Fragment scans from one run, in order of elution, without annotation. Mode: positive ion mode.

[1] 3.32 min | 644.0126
644.016 / 1.000, 640.979 / 0.145, 361.143 / 0.097, 641.499 / 0.094, 195.910 / 0.091, 544.252 / 0.088
569.832 / 0.088, 304.119 / 0.083, 602.028 / 0.083, 393.163 / 0.080, 369.803 / 0.074, 608.098 / 0.074
513.755 / 0.071, 193.089 / 0.068

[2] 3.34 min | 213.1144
84.958 / 1.000, 125.991 / 0.972, 207.140 / 0.917, 131.927 / 0.777, 195.113 / 0.722, 132.890 / 0.472

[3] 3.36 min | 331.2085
331.210 / 1.000, 329.196 / 0.115, 310.117 / 0.059, 209.074 / 0.057, 226.865 / 0.057, 250.940 / 0.057
256.981 / 0.057, 135.114 / 0.056, 205.020 / 0.056, 247.997 / 0.052, 255.157 / 0.049, 271.062 / 0.045
280.967 / 0.045, 306.858 / 0.038

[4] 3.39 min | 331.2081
331.209 / 1.000, 329.192 / 0.158, 329.162 / 0.069, 282.850 / 0.050, 306.000 / 0.049, 155.010 / 0.036
314.071 / 0.032, 99.083 / 0.029, 101.000 / 0.029, 187.874 / 0.029, 228.859 / 0.029, 95.047 / 0.027
210.978 / 0.027, 148.895 / 0.025

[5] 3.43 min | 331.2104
331.208 / 1.000, 329.196 / 0.142, 286.929 / 0.053, 179.061 / 0.050, 271.161 / 0.050, 247.048 / 0.048
124.077 / 0.045, 327.888 / 0.043, 225.991 / 0.042, 307.211 / 0.040, 119.085 / 0.038, 196.900 / 0.038
214.095 / 0.035, 296.079 / 0.035

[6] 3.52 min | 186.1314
163.115 / 1.000, 181.123 / 0.566, 186.132 / 0.372, 145.103 / 0.222, 127.092 / 0.205, 125.970 / 0.142
93.036 / 0.135, 79.019 / 0.132, 164.117 / 0.101, 133.979 / 0.090, 89.041 / 0.087, 117.976 / 0.087
146.104 / 0.087, 159.972 / 0.087

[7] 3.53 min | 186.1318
163.114 / 1.000, 181.125 / 0.356, 186.129 / 0.207, 127.094 / 0.172, 122.031 / 0.095, 126.052 / 0.079
163.142 / 0.058, 164.983 / 0.058, 181.991 / 0.058, 79.017 / 0.056, 117.932 / 0.051, 161.934 / 0.049
158.086 / 0.047, 181.944 / 0.047

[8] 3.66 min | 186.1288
163.115 / 1.000, 181.124 / 0.307, 145.103 / 0.125, 128.950 / 0.114, 146.960 / 0.105, 186.128 / 0.102
181.948 / 0.098, 164.114 / 0.080, 162.101 / 0.070, 83.089 / 0.068, 102.973 / 0.064, 131.043 / 0.064
99.065 / 0.057, 75.027 / 0.055

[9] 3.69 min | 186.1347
163.114 / 1.000, 181.122 / 0.270, 127.095 / 0.227, 164.118 / 0.153, 145.099 / 0.137, 75.025 / 0.101
181.950 / 0.093, 134.958 / 0.068, 83.084 / 0.064, 128.960 / 0.064, 126.059 / 0.060, 144.963 / 0.056
118.945 / 0.054, 99.064 / 0.052

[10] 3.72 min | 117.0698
117.069 / 1.000, 116.069 / 0.454, 116.970 / 0.390, 115.965 / 0.142

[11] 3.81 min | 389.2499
389.248 / 1.000, 387.237 / 0.201, 222.842 / 0.068, 367.001 / 0.068, 236.026 / 0.057, 261.026 / 0.052
264.926 / 0.050, 99.986 / 0.047, 190.945 / 0.047, 162.989 / 0.042, 304.942 / 0.042, 331.214 / 0.042
149.028 / 0.041, 200.098 / 0.041

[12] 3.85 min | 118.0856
118.085 / 1.000, 77.026 / 0.106

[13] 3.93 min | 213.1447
213.145 / 1.000, 177.166 / 0.106, 158.070 / 0.092, 143.998 / 0.084, 195.132 / 0.084, 84.959 / 0.076
172.952 / 0.070, 87.045 / 0.065, 131.929 / 0.065, 172.972 / 0.062, 179.143 / 0.054, 149.937 / 0.051

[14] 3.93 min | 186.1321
163.114 / 1.000, 181.128 / 0.184, 127.095 / 0.178, 145.102 / 0.104, 139.106 / 0.064, 162.980 / 0.057
103.058 / 0.051, 161.970 / 0.051, 163.942 / 0.047, 180.027 / 0.045, 117.069 / 0.043, 162.908 / 0.039
163.169 / 0.037

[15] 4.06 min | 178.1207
178.121 / 1.000, 119.049 / 0.179, 145.036 / 0.104, 136.942 / 0.066, 139.940 / 0.066, 131.957 / 0.057

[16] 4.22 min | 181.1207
181.123 / 1.000, 159.971 / 0.115, 142.038 / 0.102, 114.067 / 0.087, 76.885 / 0.084, 135.119 / 0.084
145.096 / 0.077, 134.982 / 0.074, 103.948 / 0.068, 115.979 / 0.056, 141.954 / 0.053

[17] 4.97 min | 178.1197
178.122 / 1.000, 119.048 / 0.140, 159.010 / 0.105, 101.000 / 0.065, 98.972 / 0.062, 136.931 / 0.060
159.945 / 0.052

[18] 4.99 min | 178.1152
119.048 / 1.000, 96.088 / 0.404, 91.052 / 0.303, 93.071 / 0.248, 94.011 / 0.248, 149.022 / 0.193

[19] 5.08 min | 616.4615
540.004 / 1.000, 616.470 / 0.689, 243.936 / 0.616, 245.937 / 0.610, 247.929 / 0.610, 291.935 / 0.567
287.948 / 0.549, 227.928 / 0.537, 246.919 / 0.537, 182.969 / 0.439, 229.922 / 0.439, 289.945 / 0.433
455.986 / 0.408, 274.930 / 0.402

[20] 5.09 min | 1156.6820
1156.693 / 1.000, 214.082 / 0.383, 425.243 / 0.341, 556.328 / 0.308, 669.419 / 0.253, 212.163 / 0.244
538.331 / 0.221, 443.246 / 0.192, 201.127 / 0.162, 240.135 / 0.156, 946.521 / 0.140, 802.466 / 0.136
1139.676 / 0.123, 184.164 / 0.117

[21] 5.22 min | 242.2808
242.283 / 1.000, 127.073 / 0.102, 184.202 / 0.084, 85.100 / 0.075, 183.174 / 0.072, 176.920 / 0.048

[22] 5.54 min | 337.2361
337.231 / 1.000, 335.164 / 0.281, 335.209 / 0.145, 283.258 / 0.101, 263.197 / 0.098, 139.077 / 0.084
318.854 / 0.084, 170.115 / 0.081, 251.156 / 0.081, 331.212 / 0.078, 80.021 / 0.074, 269.000 / 0.074
213.117 / 0.064

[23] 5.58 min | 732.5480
732.554 / 1.000, 523.385 / 0.767, 719.529 / 0.700, 133.090 / 0.600, 503.047 / 0.600, 407.303 / 0.567
437.203 / 0.483, 415.107 / 0.467, 551.048 / 0.433, 314.275 / 0.417, 507.020 / 0.417, 655.010 / 0.400
423.010 / 0.383, 291.215 / 0.367

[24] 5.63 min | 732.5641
715.532 / 1.000, 117.092 / 0.956, 538.972 / 0.449, 326.835 / 0.420, 728.988 / 0.406, 435.363 / 0.391
321.048 / 0.362, 528.808 / 0.362, 241.143 / 0.348, 632.990 / 0.348, 686.984 / 0.333, 321.127 / 0.319
396.156 / 0.304, 730.383 / 0.290

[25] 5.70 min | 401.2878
401.282 / 1.000, 367.001 / 0.299, 356.989 / 0.131, 183.037 / 0.120, 260.125 / 0.120, 367.120 / 0.110
115.961 / 0.096, 162.981 / 0.096, 227.126 / 0.093, 133.971 / 0.089, 204.960 / 0.086, 315.985 / 0.086
398.344 / 0.086, 255.134 / 0.082

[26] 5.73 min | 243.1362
243.134 / 1.000, 85.099 / 0.201, 226.189 / 0.201, 225.173 / 0.177

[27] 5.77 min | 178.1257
124.088 / 1.000, 105.033 / 0.829, 153.933 / 0.781, 133.065 / 0.756, 136.088 / 0.732, 101.959 / 0.634
119.097 / 0.610, 91.054 / 0.561, 119.035 / 0.390, 154.937 / 0.390

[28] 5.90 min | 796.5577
287.088 / 1.000, 794.968 / 0.795, 731.925 / 0.773, 723.540 / 0.750, 732.000 / 0.704, 793.752 / 0.704
349.158 / 0.682, 733.173 / 0.682, 143.015 / 0.636, 273.175 / 0.591, 340.202 / 0.591, 269.096 / 0.568
563.393 / 0.568, 618.137 / 0.500

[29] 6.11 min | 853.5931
853.590 / 1.000, 328.293 / 0.050, 850.635 / 0.045, 790.868 / 0.044, 760.891 / 0.040, 351.208 / 0.039
180.893 / 0.037, 369.226 / 0.037, 376.754 / 0.037, 540.093 / 0.037, 709.073 / 0.037, 175.123 / 0.035
824.805 / 0.035, 437.254 / 0.034

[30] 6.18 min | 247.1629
124.087 / 1.000, 206.141 / 0.107, 227.942 / 0.096, 225.107 / 0.085, 191.105 / 0.071, 229.095 / 0.068
125.093 / 0.066, 209.019 / 0.052

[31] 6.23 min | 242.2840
242.281 / 1.000, 153.131 / 0.133, 175.899 / 0.069, 127.115 / 0.053

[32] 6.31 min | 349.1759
349.181 / 1.000, 164.109 / 0.114, 179.064 / 0.082, 306.986 / 0.082, 324.030 / 0.079, 149.009 / 0.060
244.020 / 0.060, 269.048 / 0.054, 323.968 / 0.054, 146.892 / 0.051, 329.989 / 0.051

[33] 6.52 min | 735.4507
735.451 / 1.000, 689.444 / 0.210, 667.096 / 0.104, 659.245 / 0.101, 263.063 / 0.095, 129.091 / 0.086
196.983 / 0.081, 692.951 / 0.081, 731.506 / 0.078, 652.988 / 0.075, 693.016 / 0.075, 732.522 / 0.075
421.035 / 0.072, 140.041 / 0.069

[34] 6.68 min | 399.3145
340.118 / 1.000, 376.132 / 1.000, 397.297 / 0.971, 245.931 / 0.824, 143.011 / 0.735, 185.005 / 0.677
342.841 / 0.617, 299.161 / 0.588, 358.311 / 0.559, 379.309 / 0.559

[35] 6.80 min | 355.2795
355.283 / 1.000, 331.301 / 0.271, 332.297 / 0.044, 77.021 / 0.036, 314.285 / 0.036, 131.083 / 0.034
337.149 / 0.031, 338.333 / 0.031, 244.077 / 0.030, 99.062 / 0.029, 145.103 / 0.028, 212.992 / 0.028
343.868 / 0.028, 149.104 / 0.027

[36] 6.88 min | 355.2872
331.301 / 1.000, 313.289 / 0.371, 121.062 / 0.236, 79.020 / 0.202, 353.224 / 0.197, 113.079 / 0.163
117.070 / 0.157, 314.299 / 0.157, 91.059 / 0.152, 100.942 / 0.146, 149.101 / 0.141, 131.086 / 0.129
95.014 / 0.124, 129.075 / 0.118

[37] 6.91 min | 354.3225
331.302 / 1.000, 354.319 / 0.672, 313.292 / 0.256, 332.325 / 0.252, 230.139 / 0.233, 131.087 / 0.151
107.053 / 0.145, 298.946 / 0.142, 85.049 / 0.120, 100.078 / 0.120, 149.103 / 0.107, 77.004 / 0.104
334.312 / 0.104, 247.206 / 0.091

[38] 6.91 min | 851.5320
851.531 / 1.000, 805.526 / 0.222, 847.587 / 0.167, 499.320 / 0.112, 670.820 / 0.097, 267.910 / 0.094
212.208 / 0.091, 499.288 / 0.091, 497.348 / 0.088, 285.242 / 0.082, 525.518 / 0.082, 87.043 / 0.079
844.509 / 0.076, 725.821 / 0.073

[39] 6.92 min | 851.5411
851.533 / 1.000, 805.526 / 0.089, 100.083 / 0.070, 765.956 / 0.061, 579.551 / 0.059, 644.004 / 0.059
793.612 / 0.059, 376.254 / 0.056, 308.857 / 0.054, 325.843 / 0.054, 357.158 / 0.054, 471.812 / 0.054
789.588 / 0.054, 847.550 / 0.047

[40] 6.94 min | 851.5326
851.535 / 1.000, 847.577 / 0.149, 805.532 / 0.120, 295.155 / 0.079, 486.703 / 0.074, 666.210 / 0.074
429.105 / 0.072, 692.447 / 0.067, 137.130 / 0.062, 539.019 / 0.060, 807.091 / 0.060, 131.066 / 0.058
421.139 / 0.058, 806.547 / 0.055

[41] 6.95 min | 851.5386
851.533 / 1.000, 747.493 / 0.141, 806.529 / 0.106, 266.169 / 0.094, 629.034 / 0.078, 159.138 / 0.073
311.181 / 0.073, 477.827 / 0.066, 226.074 / 0.064, 565.016 / 0.064, 368.870 / 0.059, 748.498 / 0.059
263.179 / 0.054, 331.228 / 0.052

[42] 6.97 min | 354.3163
331.304 / 1.000, 313.292 / 0.232, 131.091 / 0.230, 75.025 / 0.109, 331.267 / 0.109, 332.297 / 0.094
220.011 / 0.074, 80.948 / 0.071, 107.053 / 0.071, 115.056 / 0.069, 331.358 / 0.067, 271.191 / 0.065
334.993 / 0.065, 95.015 / 0.062

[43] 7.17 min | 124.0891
124.086 / 1.000, 80.049 / 0.103

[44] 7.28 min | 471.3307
471.329 / 1.000, 352.753 / 0.070, 217.117 / 0.067, 130.087 / 0.060, 332.973 / 0.052, 468.380 / 0.050
128.105 / 0.047, 310.264 / 0.040

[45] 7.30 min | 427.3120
427.307 / 1.000, 319.185 / 0.060, 411.395 / 0.060, 373.794 / 0.057

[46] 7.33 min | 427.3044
427.302 / 1.000, 380.315 / 0.067, 425.349 / 0.045, 424.472 / 0.040

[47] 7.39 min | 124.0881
124.087 / 1.000, 124.038 / 0.114, 123.090 / 0.054, 124.161 / 0.034

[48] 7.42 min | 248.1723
124.087 / 1.000, 165.117 / 0.086, 193.116 / 0.081, 206.140 / 0.074, 207.110 / 0.069

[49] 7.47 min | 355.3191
331.304 / 1.000, 332.305 / 0.203, 295.283 / 0.178, 95.016 / 0.170, 135.081 / 0.158, 313.286 / 0.135
151.152 / 0.083, 83.084 / 0.078, 77.006 / 0.075, 117.079 / 0.075, 170.152 / 0.075, 110.105 / 0.073
131.090 / 0.073, 127.090 / 0.065

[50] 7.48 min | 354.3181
331.302 / 1.000, 354.317 / 0.680, 332.305 / 0.327, 131.091 / 0.218, 117.072 / 0.190, 77.004 / 0.175
313.295 / 0.175, 75.025 / 0.135, 295.279 / 0.130, 296.291 / 0.120, 205.902 / 0.107, 314.294 / 0.102
338.345 / 0.102, 95.075 / 0.097

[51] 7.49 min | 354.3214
331.302 / 1.000, 354.320 / 0.574, 313.292 / 0.392, 349.316 / 0.323, 332.308 / 0.249, 77.006 / 0.201
75.025 / 0.129, 117.074 / 0.122, 149.082 / 0.112, 147.084 / 0.110, 145.105 / 0.100, 334.045 / 0.096
131.087 / 0.093, 95.017 / 0.084

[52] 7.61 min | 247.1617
124.087 / 1.000, 148.088 / 0.138, 165.111 / 0.129, 189.122 / 0.072, 83.058 / 0.057, 221.162 / 0.055
179.159 / 0.048, 124.064 / 0.046, 166.116 / 0.044, 125.086 / 0.041, 231.084 / 0.041

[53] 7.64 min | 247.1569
124.086 / 1.000, 165.114 / 0.104, 221.149 / 0.051, 166.121 / 0.049, 189.116 / 0.049, 125.075 / 0.036

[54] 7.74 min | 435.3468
98.984 / 1.000, 116.993 / 0.308, 181.007 / 0.057, 80.973 / 0.053, 210.075 / 0.048, 95.083 / 0.045
283.281 / 0.043, 210.990 / 0.042, 414.223 / 0.035, 433.292 / 0.035, 400.269 / 0.033, 118.984 / 0.032
248.009 / 0.032, 406.159 / 0.032

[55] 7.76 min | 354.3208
331.303 / 1.000, 354.317 / 0.821, 332.302 / 0.443, 75.025 / 0.326, 313.294 / 0.234, 338.343 / 0.234
149.097 / 0.230, 117.073 / 0.203, 349.315 / 0.192, 232.220 / 0.172, 147.083 / 0.161, 77.003 / 0.158
143.112 / 0.134, 127.146 / 0.113

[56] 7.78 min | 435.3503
98.984 / 1.000, 116.996 / 0.135, 267.173 / 0.051, 128.150 / 0.049, 198.986 / 0.043, 281.100 / 0.035
323.168 / 0.034, 433.278 / 0.031

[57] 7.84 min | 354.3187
331.305 / 1.000, 354.319 / 0.685, 313.295 / 0.432, 117.072 / 0.293, 147.082 / 0.278, 332.306 / 0.202
131.091 / 0.189, 350.321 / 0.148, 145.000 / 0.123, 338.346 / 0.123, 193.191 / 0.117, 149.099 / 0.110
333.304 / 0.110, 349.316 / 0.107

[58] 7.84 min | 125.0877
124.085 / 1.000, 125.067 / 0.110, 125.083 / 0.100

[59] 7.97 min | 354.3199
331.302 / 1.000, 354.317 / 0.560, 332.313 / 0.373, 147.083 / 0.174, 99.061 / 0.163, 117.074 / 0.137
75.026 / 0.132, 349.320 / 0.119, 79.023 / 0.106, 313.292 / 0.106, 314.299 / 0.096, 132.095 / 0.093
135.078 / 0.088, 279.128 / 0.088

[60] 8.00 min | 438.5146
98.985 / 1.000, 95.085 / 0.106, 329.310 / 0.103, 239.140 / 0.093, 272.073 / 0.077, 177.168 / 0.074
205.062 / 0.067, 196.995 / 0.064, 267.172 / 0.058, 325.093 / 0.054, 240.878 / 0.051

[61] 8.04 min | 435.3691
98.984 / 1.000, 267.175 / 0.105, 116.995 / 0.095, 433.310 / 0.063

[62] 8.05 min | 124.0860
124.087 / 1.000, 83.058 / 0.030

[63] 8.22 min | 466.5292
466.535 / 1.000, 464.528 / 0.098, 283.179 / 0.075, 347.227 / 0.066, 464.209 / 0.060, 167.086 / 0.056
421.345 / 0.056, 361.212 / 0.050, 407.305 / 0.048, 133.084 / 0.044, 225.038 / 0.044, 324.787 / 0.044
317.876 / 0.042, 425.339 / 0.039

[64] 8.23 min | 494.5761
98.983 / 1.000, 492.574 / 0.317, 140.047 / 0.301, 492.548 / 0.301, 157.120 / 0.252, 492.506 / 0.236
435.199 / 0.220, 266.249 / 0.211, 89.059 / 0.203, 492.732 / 0.179, 116.995 / 0.171, 435.359 / 0.171
491.531 / 0.138

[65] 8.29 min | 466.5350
466.537 / 1.000, 455.335 / 0.123, 116.992 / 0.072, 106.026 / 0.067, 341.302 / 0.064, 137.096 / 0.059
278.817 / 0.059, 411.209 / 0.048, 464.291 / 0.048, 227.827 / 0.045, 227.029 / 0.043

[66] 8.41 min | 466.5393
464.521 / 1.000, 446.331 / 0.438, 162.903 / 0.400, 227.089 / 0.400, 243.286 / 0.375, 375.125 / 0.338
133.088 / 0.325, 441.757 / 0.300, 177.165 / 0.275, 267.042 / 0.263, 464.305 / 0.263, 221.129 / 0.225
357.062 / 0.200

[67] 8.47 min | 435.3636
98.984 / 1.000, 433.299 / 0.117, 116.992 / 0.092, 267.170 / 0.072, 179.003 / 0.042, 435.367 / 0.038
229.002 / 0.034

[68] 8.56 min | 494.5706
494.569 / 1.000, 98.984 / 0.131, 492.546 / 0.117, 161.024 / 0.108, 339.273 / 0.108, 157.117 / 0.092
267.177 / 0.092, 87.043 / 0.083, 162.901 / 0.081, 82.945 / 0.075, 116.994 / 0.075, 109.105 / 0.069
143.104 / 0.061, 457.330 / 0.056

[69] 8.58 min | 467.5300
384.729 / 1.000, 389.418 / 0.879, 354.336 / 0.818, 345.147 / 0.757, 405.264 / 0.757, 405.297 / 0.757
239.145 / 0.697, 249.991 / 0.667, 420.134 / 0.636, 378.324 / 0.576, 299.075 / 0.545, 313.276 / 0.545

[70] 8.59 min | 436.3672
98.984 / 1.000, 116.993 / 0.112, 434.310 / 0.031

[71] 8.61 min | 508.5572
108.084 / 1.000, 117.091 / 0.953, 256.267 / 0.814, 373.208 / 0.767, 291.211 / 0.744, 505.329 / 0.744
85.100 / 0.721, 489.417 / 0.721, 271.047 / 0.698, 99.080 / 0.651, 193.008 / 0.604, 389.180 / 0.581
367.261 / 0.558, 506.532 / 0.558

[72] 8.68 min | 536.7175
282.281 / 1.000, 283.281 / 0.344, 87.042 / 0.309, 299.305 / 0.202, 534.567 / 0.186, 273.187 / 0.183
281.295 / 0.164, 186.120 / 0.155, 117.091 / 0.151, 225.043 / 0.136, 268.302 / 0.132, 204.153 / 0.110
233.176 / 0.110, 435.230 / 0.110

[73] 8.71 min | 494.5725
98.982 / 1.000, 367.809 / 0.772, 125.000 / 0.705, 129.009 / 0.682, 171.012 / 0.682, 419.230 / 0.659
231.165 / 0.636, 123.115 / 0.614, 209.081 / 0.614, 435.367 / 0.614, 324.201 / 0.591, 327.197 / 0.591
466.393 / 0.591, 380.226 / 0.568

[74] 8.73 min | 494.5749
492.554 / 1.000, 98.984 / 0.845, 286.809 / 0.521, 453.337 / 0.451, 247.245 / 0.423, 116.994 / 0.409
159.156 / 0.380, 277.083 / 0.380, 317.219 / 0.338, 280.033 / 0.324, 283.172 / 0.324, 225.141 / 0.310
465.384 / 0.282, 153.127 / 0.254

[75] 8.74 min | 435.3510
98.983 / 1.000, 433.305 / 0.112, 229.008 / 0.066, 116.995 / 0.063, 267.172 / 0.036

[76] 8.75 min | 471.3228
471.326 / 1.000, 349.160 / 0.085, 135.119 / 0.080, 233.177 / 0.071, 469.249 / 0.067, 284.809 / 0.064
305.820 / 0.064, 195.178 / 0.062, 233.220 / 0.062, 453.321 / 0.062, 426.341 / 0.057, 423.335 / 0.055
427.245 / 0.051, 469.174 / 0.051

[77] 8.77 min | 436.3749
98.984 / 1.000, 116.993 / 0.103, 267.177 / 0.050

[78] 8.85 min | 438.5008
98.983 / 1.000, 438.506 / 0.743, 110.072 / 0.083, 200.173 / 0.077, 421.341 / 0.048, 419.338 / 0.040
277.069 / 0.037, 436.487 / 0.037

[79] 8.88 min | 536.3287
282.276 / 1.000, 477.291 / 0.569, 421.227 / 0.303, 283.283 / 0.260, 253.041 / 0.235, 299.307 / 0.165
309.104 / 0.147, 281.281 / 0.141, 487.005 / 0.135, 383.180 / 0.119, 419.241 / 0.110, 478.295 / 0.110
534.340 / 0.107, 283.030 / 0.101

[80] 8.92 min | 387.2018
387.196 / 1.000, 385.256 / 0.255, 384.810 / 0.126, 97.068 / 0.114, 385.355 / 0.081, 255.253 / 0.078
341.186 / 0.078, 342.208 / 0.078, 339.339 / 0.069, 277.162 / 0.066, 156.136 / 0.063, 225.041 / 0.060
168.076 / 0.051, 135.076 / 0.048

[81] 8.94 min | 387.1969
387.199 / 1.000, 385.257 / 0.277, 341.194 / 0.109, 251.892 / 0.097, 283.173 / 0.097, 260.244 / 0.083
385.216 / 0.080, 384.740 / 0.068, 118.028 / 0.065, 180.047 / 0.065, 339.351 / 0.065, 231.060 / 0.062
338.335 / 0.050

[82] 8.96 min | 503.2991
457.271 / 1.000, 121.098 / 0.968, 165.064 / 0.903, 501.378 / 0.871, 400.252 / 0.839, 500.443 / 0.839
87.041 / 0.774, 189.090 / 0.742, 233.113 / 0.742, 501.334 / 0.742, 485.105 / 0.710, 501.277 / 0.710
462.717 / 0.677, 278.024 / 0.645

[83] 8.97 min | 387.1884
385.254 / 1.000, 339.345 / 0.506, 323.874 / 0.388, 217.032 / 0.376, 161.987 / 0.365, 221.064 / 0.365
252.087 / 0.365, 189.081 / 0.329, 195.125 / 0.329, 370.340 / 0.294, 384.441 / 0.294, 295.188 / 0.259
297.088 / 0.259, 340.002 / 0.259

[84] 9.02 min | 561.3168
282.279 / 1.000, 310.310 / 0.850, 327.339 / 0.219, 559.385 / 0.200, 561.322 / 0.196, 309.328 / 0.165
299.305 / 0.164, 281.298 / 0.132, 283.282 / 0.083, 311.315 / 0.079, 559.521 / 0.046

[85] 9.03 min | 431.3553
431.351 / 1.000, 429.279 / 0.279, 165.091 / 0.183, 207.105 / 0.159, 429.377 / 0.152, 98.983 / 0.148
403.324 / 0.110, 90.978 / 0.107, 83.087 / 0.103, 167.068 / 0.103, 243.073 / 0.093, 98.961 / 0.090
192.077 / 0.090, 319.222 / 0.090

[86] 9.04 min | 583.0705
157.102 / 1.000, 195.153 / 0.925, 581.525 / 0.925, 81.028 / 0.868, 553.437 / 0.793, 248.857 / 0.774
516.295 / 0.774, 282.279 / 0.755, 315.915 / 0.755, 310.349 / 0.717, 558.006 / 0.717, 579.554 / 0.717
409.770 / 0.623, 87.049 / 0.604

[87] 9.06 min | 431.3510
431.355 / 1.000, 167.070 / 0.519, 98.985 / 0.174, 429.280 / 0.136, 151.078 / 0.134, 189.093 / 0.102
429.317 / 0.091, 147.075 / 0.069, 90.978 / 0.065, 165.056 / 0.063, 190.901 / 0.059, 165.086 / 0.054
177.125 / 0.054, 175.079 / 0.052

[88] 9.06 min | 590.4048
587.547 / 1.000, 588.554 / 0.429, 310.309 / 0.131, 590.401 / 0.109, 175.134 / 0.079, 186.120 / 0.066
587.450 / 0.054, 204.152 / 0.053, 587.489 / 0.049, 215.150 / 0.045, 588.322 / 0.043, 273.157 / 0.040
117.091 / 0.035, 101.062 / 0.031

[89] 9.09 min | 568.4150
282.278 / 1.000, 310.309 / 0.946, 565.567 / 0.930, 566.571 / 0.489, 283.281 / 0.259, 311.313 / 0.214
309.326 / 0.198, 281.294 / 0.188, 299.302 / 0.158, 327.336 / 0.141, 328.340 / 0.064, 284.282 / 0.052
175.134 / 0.042, 300.308 / 0.040

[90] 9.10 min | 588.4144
586.043 / 1.000, 186.125 / 0.875, 87.044 / 0.732, 146.111 / 0.678, 531.253 / 0.661, 81.070 / 0.625
310.316 / 0.589, 349.201 / 0.553, 255.124 / 0.536, 394.468 / 0.536, 168.038 / 0.518, 308.257 / 0.500
558.276 / 0.482, 223.192 / 0.464

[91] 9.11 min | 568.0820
282.278 / 1.000, 310.310 / 0.942, 565.566 / 0.915, 566.572 / 0.536, 281.295 / 0.249, 283.282 / 0.243
311.312 / 0.234, 299.305 / 0.229, 327.337 / 0.208, 309.326 / 0.181, 300.309 / 0.068, 284.290 / 0.046
328.345 / 0.033

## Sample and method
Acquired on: maXis
Study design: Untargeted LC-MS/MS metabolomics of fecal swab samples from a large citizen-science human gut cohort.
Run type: blank
Data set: AmericanGut3K dataset
Repository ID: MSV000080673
